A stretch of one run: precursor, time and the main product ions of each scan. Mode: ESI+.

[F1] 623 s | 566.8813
```
peak 564.9731 I=70
peak 564.7108 I=49
peak 564.4695 I=56
peak 563.5359 I=54
peak 499.0022 I=70
peak 432.0056 I=98
peak 430.9948 I=702
peak 365.0076 I=50
peak 364.0040 I=65
peak 362.9961 I=716
peak 294.9942 I=286
peak 229.0006 I=57
peak 226.9942 I=999
peak 158.9936 I=269
```

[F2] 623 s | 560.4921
```
peak 558.6624 I=999
peak 558.5109 I=139
peak 557.6975 I=133
peak 539.6385 I=139
peak 525.4382 I=180
peak 444.6698 I=139
peak 373.0399 I=139
peak 365.9283 I=133
peak 354.9711 I=160
peak 271.0207 I=129
peak 226.9914 I=133
peak 158.9987 I=156
peak 153.1939 I=207
peak 107.9881 I=150
```

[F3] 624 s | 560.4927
```
peak 560.5001 I=999
peak 558.5577 I=309
peak 557.5162 I=46
peak 557.4524 I=51
peak 546.4921 I=53
peak 540.5214 I=71
peak 524.8474 I=46
peak 515.4019 I=55
peak 456.0887 I=46
peak 294.9485 I=49
peak 291.1603 I=45
peak 268.9585 I=56
peak 258.9622 I=46
peak 226.9526 I=66
```

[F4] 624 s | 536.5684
```
peak 534.4637 I=380
peak 534.3304 I=380
peak 521.5133 I=529
peak 520.5059 I=999
peak 506.9211 I=365
peak 504.8040 I=432
peak 504.5224 I=373
peak 328.3203 I=358
peak 284.2941 I=567
peak 265.2736 I=559
peak 264.2655 I=857
peak 252.2665 I=365
peak 226.9515 I=418
peak 158.9618 I=365
```

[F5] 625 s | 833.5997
```
peak 831.6738 I=146
peak 831.6145 I=151
peak 765.5452 I=182
peak 702.8622 I=226
peak 634.9161 I=126
peak 634.8607 I=202
peak 566.8865 I=221
peak 498.8922 I=187
peak 430.9126 I=153
peak 362.9253 I=194
peak 362.8923 I=124
peak 294.9427 I=153
peak 226.9508 I=999
peak 158.9640 I=389
```

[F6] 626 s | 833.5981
```
peak 829.9203 I=94
peak 765.6694 I=100
peak 702.9948 I=128
peak 635.0035 I=117
peak 566.9936 I=226
peak 430.9930 I=217
peak 385.9508 I=111
peak 362.9949 I=202
peak 330.2324 I=102
peak 294.9936 I=179
peak 245.1915 I=90
peak 226.9941 I=999
peak 158.9958 I=166
peak 146.1484 I=100
```

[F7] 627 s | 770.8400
```
peak 704.9752 I=63
peak 703.1195 I=101
peak 637.1422 I=69
peak 636.1137 I=99
peak 635.6709 I=78
peak 635.1124 I=280
peak 634.6768 I=62
peak 567.1067 I=264
peak 499.0898 I=789
peak 432.0714 I=98
peak 431.0775 I=493
peak 363.0609 I=286
peak 227.0371 I=999
peak 159.0261 I=232
```

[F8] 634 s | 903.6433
```
peak 903.6553 I=266
peak 900.7241 I=92
peak 770.8511 I=303
peak 702.8732 I=139
peak 634.8754 I=101
peak 566.8912 I=120
peak 498.8956 I=76
peak 430.9177 I=180
peak 362.9323 I=279
peak 298.9344 I=76
peak 226.9526 I=999
peak 158.9618 I=193
peak 156.9992 I=73
peak 61.9009 I=82
```

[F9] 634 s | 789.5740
```
peak 787.0444 I=355
peak 751.9710 I=413
peak 698.4858 I=427
peak 566.8804 I=333
peak 499.9489 I=355
peak 430.9142 I=521
peak 371.2511 I=340
peak 329.2403 I=355
peak 285.2999 I=362
peak 256.9625 I=557
peak 226.9526 I=999
peak 179.1539 I=376
peak 165.1589 I=362
peak 158.9662 I=797
```

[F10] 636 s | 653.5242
```
peak 653.5308 I=999
peak 651.4231 I=72
peak 650.7042 I=106
peak 620.9258 I=68
peak 620.4013 I=108
peak 515.8994 I=95
peak 498.8855 I=71
peak 447.9063 I=103
peak 446.8971 I=75
peak 430.9154 I=72
peak 378.8965 I=74
peak 362.9296 I=102
peak 282.3143 I=98
peak 226.9510 I=201
```

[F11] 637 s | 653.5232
```
peak 653.5310 I=999
peak 651.4674 I=20
peak 651.4271 I=15
peak 650.7139 I=17
peak 650.4660 I=14
peak 515.8958 I=20
peak 515.2570 I=15
peak 447.9113 I=21
peak 430.9135 I=19
peak 379.9207 I=24
peak 378.9001 I=15
peak 242.9250 I=18
peak 226.9497 I=33
peak 158.9624 I=23
```

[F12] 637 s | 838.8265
```
peak 836.7053 I=78
peak 835.6107 I=111
peak 770.8357 I=128
peak 702.8600 I=267
peak 636.8815 I=78
peak 634.8697 I=119
peak 566.8870 I=345
peak 498.8844 I=58
peak 431.9124 I=96
peak 430.9075 I=304
peak 371.2569 I=58
peak 362.9181 I=152
peak 226.9504 I=999
peak 158.9595 I=112
```

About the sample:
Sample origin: Cyanobacteria
Instrument: maXis
Preparation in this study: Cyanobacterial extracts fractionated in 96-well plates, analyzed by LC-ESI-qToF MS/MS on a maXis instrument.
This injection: method: LC-ESI-qToF MS/MS, maXis
Data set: Cyanobacteria
